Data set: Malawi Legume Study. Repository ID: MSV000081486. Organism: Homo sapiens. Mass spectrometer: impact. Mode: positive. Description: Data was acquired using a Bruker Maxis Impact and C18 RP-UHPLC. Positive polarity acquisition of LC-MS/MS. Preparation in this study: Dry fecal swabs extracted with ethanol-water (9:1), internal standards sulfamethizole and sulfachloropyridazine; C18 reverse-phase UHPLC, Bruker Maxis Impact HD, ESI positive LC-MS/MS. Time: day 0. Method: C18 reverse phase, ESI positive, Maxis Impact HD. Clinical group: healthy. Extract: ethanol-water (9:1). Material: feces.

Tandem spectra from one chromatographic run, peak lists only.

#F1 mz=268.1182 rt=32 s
Product m/z: 81.035 84.962 91.047 103.039 104.042 105.076 107.046 120.080 121.084 127.089 129.103 132.079 134.091 135.103 136.078 138.094 144.074 162.091 166.086 167.064 168.084 174.089 176.110 178.092 186.092 207.067 208.093 210.924 222.083 222.113 223.116 224.884 232.096 240.941 252.794 268.116
Height: 11 6 6 19 6 8 7 60 9 9 5 27 5 9 7 7 6 21 26 5 7 5 7 7 11 8 19 5 10 93 24 5 19 5 7 100

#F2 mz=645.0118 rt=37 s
Product m/z: 196.022 250.931 298.979 314.004 326.914 337.111 349.886 359.008 369.054 391.982 398.253 399.226 400.435 424.005 465.873 499.715 543.404 554.412 573.968 595.665 602.155 645.019
Height: 57 34 23 36 64 27 44 24 41 40 39 41 46 44 23 30 29 43 49 36 29 100

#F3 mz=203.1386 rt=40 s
Product m/z: 86.097 114.972 132.102 133.109 134.009 134.136 135.001 136.989 138.024 142.081 145.996 148.015 157.132 163.075 168.208 169.168 176.006 177.015 178.961 179.029 181.013 185.127 203.142
Height: 39 7 83 8 9 10 14 9 10 8 9 10 44 9 11 6 15 14 6 13 6 8 100

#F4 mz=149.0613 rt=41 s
Product m/z: 88.950 89.960 105.029 108.911 120.024 122.019 130.038 131.093 132.003 142.157 149.059
Height: 8 9 30 8 9 16 9 8 20 8 100

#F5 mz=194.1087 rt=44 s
Product m/z: 84.960 120.047 135.045 151.948 162.066 169.957 170.979 171.004 171.069 192.022
Height: 51 55 100 22 37 30 18 17 16 17

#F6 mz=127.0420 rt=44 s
Product m/z: 81.035 82.059 84.961 102.971 109.027 120.982 127.039
Height: 6 9 68 13 5 15 100

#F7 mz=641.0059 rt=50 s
Product m/z: 181.958 204.081 212.901 225.964 263.048 266.082 335.970 336.962 342.892 350.951 358.929 393.855 399.936 410.912 423.436 442.987 460.550 482.816 498.174 501.089 514.424 517.980 523.785 529.019 540.825 551.294 576.972 581.057 585.148 602.011 623.022 632.479 641.001
Height: 33 23 27 27 28 31 29 23 24 21 31 25 32 29 29 37 24 23 32 25 24 23 39 25 23 36 27 25 31 49 24 35 100

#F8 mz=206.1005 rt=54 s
Product m/z: 84.058 117.060 118.065 129.936 130.064 132.081 142.065 143.075 144.041 144.080 146.060 147.063 156.980 159.096 159.970 170.059 181.020 188.070 189.072
Height: 2 3 8 2 3 3 5 2 2 15 48 7 2 9 3 6 3 100 12

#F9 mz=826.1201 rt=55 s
Product m/z: 117.056 188.071 189.084 203.054 205.073 205.097 206.102 252.934 267.932 269.934 311.947 343.362 373.961 400.837 420.034 426.490 434.452 477.979 494.985 499.460 506.459 533.391 538.820 541.935 562.979 621.974 622.025 623.034 681.675 718.823 720.232 728.887 736.957 758.314 768.018 794.107
Height: 6 23 8 8 14 35 7 8 7 11 8 7 6 10 7 6 11 8 6 6 7 8 8 6 7 10 100 6 8 6 7 7 7 7 6 6

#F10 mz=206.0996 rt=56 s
Product m/z: 115.053 118.065 130.066 142.067 143.073 144.079 146.061 147.065 159.092 170.058 188.071 189.073
Height: 2 8 3 2 3 5 32 2 6 6 100 11

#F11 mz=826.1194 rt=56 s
Product m/z: 139.151 188.066 205.092 206.103 239.918 361.010 394.390 413.970 416.922 425.085 446.173 477.991 485.827 497.300 499.208 505.856 533.984 540.000 541.366 569.649 570.231 602.743 617.211 622.030 622.130 623.036 624.027 644.020 654.111 656.485 674.049 682.934 719.010 720.714 741.395 782.007
Height: 7 15 11 7 7 13 7 8 7 7 10 7 6 9 7 6 10 16 8 6 8 6 7 100 7 25 6 8 8 7 6 8 8 7 10 6

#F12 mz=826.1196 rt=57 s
Product m/z: 146.060 170.059 188.070 203.053 204.972 205.097 206.100 213.965 247.937 267.947 302.095 303.947 351.958 356.995 455.984 475.999 482.000 502.978 504.179 539.999 544.049 558.427 559.780 567.303 572.952 574.888 580.969 593.370 621.940 622.029 623.043 644.019 649.382 662.924 678.378 786.611
Height: 8 5 32 6 7 43 8 5 8 6 5 5 5 7 11 6 6 12 6 6 6 5 6 7 6 5 6 6 5 100 15 10 6 4 5 5

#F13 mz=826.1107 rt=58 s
Product m/z: 159.076 186.077 188.072 189.079 203.008 205.093 206.096 208.857 274.931 351.959 370.946 389.842 393.956 395.975 411.979 413.963 415.971 441.174 442.935 450.695 460.944 497.946 539.998 541.012 545.137 557.997 558.035 591.888 622.031 622.973 623.034 623.986 624.043 702.946 720.979 748.011
Height: 5 4 30 6 6 17 5 4 4 7 4 4 4 4 4 6 4 5 6 5 5 4 11 5 4 4 6 6 100 4 13 4 7 5 7 5

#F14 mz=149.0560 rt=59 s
Product m/z: 84.961 122.016 129.142 130.005 130.080 132.102 147.039 149.058
Height: 7 6 8 8 9 13 10 100

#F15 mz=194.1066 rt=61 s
Product m/z: 86.100 105.034 107.048 132.979 134.060 135.043 140.996 167.024 168.967 169.981 170.944 170.976 183.030 186.125 191.023
Height: 75 43 48 45 52 50 64 39 75 77 70 100 61 57 59

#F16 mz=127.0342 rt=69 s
Product m/z: 83.014 84.960 102.971
Height: 11 100 31

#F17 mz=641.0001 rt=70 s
Product m/z: 105.034 194.989 223.926 228.969 238.890 240.075 244.904 260.972 279.948 289.944 319.201 328.119 336.058 372.227 379.874 387.003 387.037 397.842 413.906 417.895 420.987 424.982 438.892 461.035 477.991 491.155 511.876 556.284 562.019 571.045 601.404 602.024 620.712 621.281 622.025 641.001
Height: 21 22 20 16 21 18 20 21 16 39 24 18 27 16 22 33 25 19 16 24 18 21 18 23 18 22 20 20 17 25 24 19 20 27 37 100

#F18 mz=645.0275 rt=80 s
Product m/z: 186.960 204.897 228.977 238.937 264.173 271.014 300.866 337.105 341.196 359.082 383.139 421.424 434.850 446.826 461.167 476.091 500.531 530.203 539.373 580.097 596.807 599.177 610.316 622.030 626.739 635.629 637.953 641.492
Height: 44 80 54 49 100 46 80 82 54 62 54 64 44 46 49 77 82 72 90 64 41 56 49 67 51 46 46 77

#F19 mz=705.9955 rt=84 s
Product m/z: 82.946 129.064 187.016 211.965 305.921 312.844 356.996 366.869 370.904 421.918 430.762 449.517 454.924 493.091 502.964 510.775 510.984 517.340 545.840 557.222 559.916 573.861 600.527 602.024 603.031 616.326 622.043 627.338 627.587 644.015 645.025 705.993
Height: 11 9 7 5 7 6 6 9 6 5 6 6 5 5 8 6 8 7 8 5 6 6 6 14 6 9 5 9 5 100 24 37

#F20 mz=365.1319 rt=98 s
Product m/z: 107.975 130.053 157.920 158.097 159.002 206.930 224.055 232.061 251.050 254.938 265.032 280.968 303.063 317.868 336.938 337.207 338.208 338.910 339.233 341.224 345.086 365.137
Height: 6 8 7 6 8 7 6 6 8 8 12 12 15 6 6 12 6 6 6 6 6 100

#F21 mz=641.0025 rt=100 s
Product m/z: 167.940 171.950 265.862 302.057 342.956 373.173 383.968 434.037 498.130 534.048 541.980 550.940 572.139 572.460 579.200 584.910 595.915 602.016 602.056 617.952 618.746 622.049 641.000
Height: 27 24 28 34 37 22 30 40 30 21 29 20 37 40 45 28 22 20 34 20 20 35 100

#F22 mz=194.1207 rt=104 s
Product m/z: 107.068 118.965 133.014 135.041 152.945 154.015 169.971 170.987 171.955 172.953 186.055 188.975 194.120
Height: 7 8 9 9 7 5 6 6 7 7 12 6 100

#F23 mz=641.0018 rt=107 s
Product m/z: 175.936 205.985 211.961 222.024 243.046 254.926 292.983 324.778 325.939 327.965 332.143 346.429 428.217 428.908 435.984 441.712 455.013 459.302 472.829 477.981 497.111 502.798 519.002 526.535 572.104 581.976 600.790 601.950 602.026 603.026 622.030 641.009
Height: 21 17 29 16 28 23 32 28 20 29 17 33 17 17 21 19 18 48 24 18 21 22 19 20 22 17 17 43 100 24 19 20

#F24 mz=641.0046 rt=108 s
Product m/z: 203.063 204.107 209.079 220.971 242.974 254.841 289.948 300.836 303.039 324.975 327.148 328.940 370.913 377.113 384.922 388.837 397.071 411.116 431.063 475.083 493.182 494.079 501.682 502.931 511.517 511.983 513.428 515.038 533.005 547.441 575.332 594.416 602.015 602.127 603.021 635.370
Height: 34 35 35 28 53 25 29 25 31 25 25 30 35 37 27 35 37 31 34 31 35 40 33 27 30 27 30 30 27 40 29 29 100 29 47 35

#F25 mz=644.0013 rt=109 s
Product m/z: 140.069 143.053 272.996 307.038 309.945 311.932 365.827 365.955 380.969 418.953 453.268 461.000 481.490 482.160 493.846 500.865 510.367 513.403 517.422 519.071 522.001 525.822 528.598 543.795 549.554 563.537 571.726 596.603 602.025 611.223 622.016 628.213 640.999 641.488 642.001 644.011
Height: 3 2 2 2 2 1 2 3 2 2 2 2 2 2 2 2 2 2 2 2 4 2 2 1 3 2 2 2 2 3 3 2 13 2 3 100

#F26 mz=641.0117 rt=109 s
Product m/z: 91.046 131.961 212.993 250.951 276.947 314.014 337.108 365.147 369.933 394.093 399.833 419.131 429.922 446.385 449.081 463.088 464.273 467.163 477.985 503.818 533.744 537.835 540.006 549.102 550.928 553.619 575.352 575.875 577.085 582.015 582.057 583.505 585.627 592.932 602.022 621.222
Height: 46 26 30 24 28 29 28 25 25 43 50 28 28 37 29 50 53 26 28 42 33 28 24 25 26 30 38 33 37 72 26 24 25 38 100 25

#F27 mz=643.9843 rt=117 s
Product m/z: 237.920 254.941 287.912 299.067 311.166 316.082 325.984 331.947 344.222 380.207 402.921 406.106 424.281 427.837 440.719 446.907 471.892 489.101 500.016 500.898 504.037 517.970 524.846 528.391 528.472 539.028 544.498 557.241 564.736 573.021 601.205 638.685 640.021 640.999 641.528 641.697
Height: 26 24 32 52 33 29 30 27 38 31 56 27 39 37 31 32 31 25 40 26 25 27 27 31 38 24 29 24 29 49 26 29 25 100 52 27

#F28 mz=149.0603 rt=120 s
Product m/z: 84.083 99.004 102.967 105.033 108.059 119.005 121.024 122.018 128.023 131.999 137.045 138.973 149.061
Height: 7 5 5 35 5 5 11 7 8 8 11 6 100

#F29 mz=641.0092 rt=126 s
Product m/z: 130.017 219.021 221.093 222.859 228.973 232.862 247.928 264.001 272.943 289.944 310.949 336.119 350.400 361.952 376.234 381.263 389.423 400.005 436.012 452.211 500.004 506.982 519.693 522.997 527.638 536.826 540.005 552.958 554.790 562.005 594.859 596.122 602.017 603.017 623.031 637.304
Height: 49 44 49 44 53 53 93 51 70 58 47 60 47 91 58 47 47 58 77 56 70 74 74 49 53 58 49 67 53 51 47 53 100 47 56 56

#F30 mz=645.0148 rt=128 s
Product m/z: 130.087 136.923 186.942 216.960 248.952 303.099 326.999 341.016 359.099 359.964 383.164 392.838 403.021 437.829 445.897 448.874 454.056 455.999 462.713 464.853 487.135 487.515 490.806 506.924 515.489 527.482 538.816 543.367 550.176 570.446 601.969 603.031 645.007
Height: 40 23 17 17 24 35 33 26 24 21 18 22 18 18 17 17 21 32 16 18 20 17 19 25 40 21 16 27 34 19 19 22 100

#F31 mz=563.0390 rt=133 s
Product m/z: 87.101 156.012 156.987 170.119 183.153 216.120 271.036 273.031 289.140 291.087 291.118 292.961 293.014 294.018 295.008 296.029 311.024 322.015 323.207 337.666 344.999 358.008 362.975 363.010 412.451 420.730 441.995 449.973 457.992 465.991 479.055 480.020 486.958 511.015 519.156 519.735
Height: 4 14 4 4 5 4 4 8 6 5 5 7 100 14 15 5 9 6 4 5 8 7 5 8 4 5 7 4 5 5 4 5 4 4 5 5

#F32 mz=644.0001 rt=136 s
Product m/z: 145.026 156.012 197.010 206.949 252.929 282.940 297.055 313.991 349.934 352.004 355.816 363.863 363.963 364.935 388.446 407.261 412.072 459.493 473.985 488.468 488.503 488.541 489.596 498.928 532.667 539.136 548.352 565.760 566.028 582.017 602.014 622.003 628.572 640.997 641.508 642.002
Height: 12 12 13 17 13 14 15 17 12 16 13 17 14 15 13 20 19 13 13 14 14 20 18 16 16 13 12 14 13 32 39 18 17 100 18 13

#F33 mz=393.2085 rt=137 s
Product m/z: 120.079 133.972 151.043 157.013 159.117 162.972 170.057 175.085 199.057 200.068 212.047 227.024 229.155 239.939 278.943 301.011 310.319 313.938 326.983 338.997 348.930 349.004 353.089 354.210 359.999 362.003 369.026 370.843 371.161 377.254 386.924 391.179 391.395 393.204
Height: 7 5 5 7 6 6 5 5 7 8 6 6 5 7 6 7 7 5 4 6 6 9 6 5 8 6 5 5 5 5 8 8 6 100

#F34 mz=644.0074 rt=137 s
Product m/z: 112.855 205.955 234.876 246.143 284.051 296.980 318.907 328.366 339.004 353.243 397.087 407.043 430.800 439.400 454.892 481.438 512.915 520.287 526.904 527.255 531.548 540.010 540.654 547.902 565.976 566.234 602.027 602.713 615.695 619.141 619.229 622.041 640.942 641.007 641.294 644.006
Height: 7 5 7 5 11 6 5 9 7 10 5 7 6 7 7 7 6 9 7 6 7 10 6 8 6 6 6 8 8 6 6 7 7 32 5 100

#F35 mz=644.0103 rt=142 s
Product m/z: 157.050 167.086 186.964 215.135 218.031 232.058 248.963 261.915 270.000 274.929 277.957 313.808 326.700 332.954 380.958 384.926 406.983 426.961 458.990 468.843 471.968 478.419 489.949 494.897 540.001 573.296 584.085 586.974 587.551 589.995 601.546 602.037 621.985 630.998 641.001 644.012
Height: 4 6 4 11 3 4 3 3 3 4 6 4 5 4 4 4 5 4 4 5 4 4 4 5 6 4 4 3 4 5 3 6 4 11 13 100

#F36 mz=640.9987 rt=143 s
Product m/z: 163.074 187.043 209.031 212.916 238.955 241.021 254.878 262.976 302.999 323.059 336.942 338.943 371.175 385.689 404.929 413.198 420.901 421.210 428.881 429.092 440.913 451.047 478.163 490.965 498.074 511.903 512.108 527.002 546.905 558.501 562.926 567.856 602.015 607.476 613.006 639.321
Height: 57 60 48 50 50 83 50 70 65 57 45 60 65 50 52 52 52 57 57 65 65 100 50 93 50 57 78 57 85 57 65 55 75 52 70 83

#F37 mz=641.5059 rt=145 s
Product m/z: 188.097 202.949 206.926 249.010 265.941 296.834 298.205 324.148 331.955 342.068 342.170 343.906 370.950 393.973 402.235 403.875 408.914 447.942 481.143 490.996 494.681 533.958 538.544 540.064 551.494 552.267 566.561 582.027 601.864 602.024 602.101 603.950 638.415 639.376 639.598 641.502
Height: 52 34 47 57 47 74 45 34 40 52 57 55 36 48 33 69 59 36 40 53 45 47 36 55 34 48 36 43 38 69 40 43 40 48 47 100

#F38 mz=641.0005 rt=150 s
Product m/z: 149.036 263.045 276.124 331.953 336.971 344.065 361.002 369.151 370.894 373.966 391.719 401.826 417.987 419.160 427.363 433.804 448.950 456.520 464.561 472.996 478.865 512.836 540.320 541.082 559.900 567.713 576.737 584.020 586.606 592.639 596.467 601.744 602.023 615.883 630.829 640.997
Height: 56 66 49 63 80 51 56 63 59 49 51 54 63 49 66 51 71 76 83 63 51 68 59 49 68 71 71 51 68 54 63 61 66 63 83 100

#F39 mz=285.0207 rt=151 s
Product m/z: 81.067 92.051 108.046 108.089 111.070 127.115 130.025 143.004 151.110 152.017 152.043 156.010 158.007 165.057 177.165 185.152 186.183 191.096 195.091 195.172 210.070 229.135 229.939 231.082 248.244 261.046
Height: 8 37 28 6 6 4 7 5 5 4 5 100 6 5 6 8 5 5 5 5 5 6 5 4 5 11

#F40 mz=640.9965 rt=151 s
Product m/z: 188.002 206.968 213.124 232.927 248.112 267.925 298.962 314.936 352.021 355.960 371.038 410.012 410.874 415.965 424.954 460.508 466.922 471.388 514.404 514.818 522.161 526.296 526.541 529.491 538.004 542.215 543.983 559.207 559.256 582.010 591.897 602.023 614.018 622.025 637.835 641.005
Height: 44 56 95 53 39 34 47 34 39 48 40 37 100 35 40 35 42 66 37 42 63 39 37 44 34 61 35 34 34 50 68 56 42 34 58 90
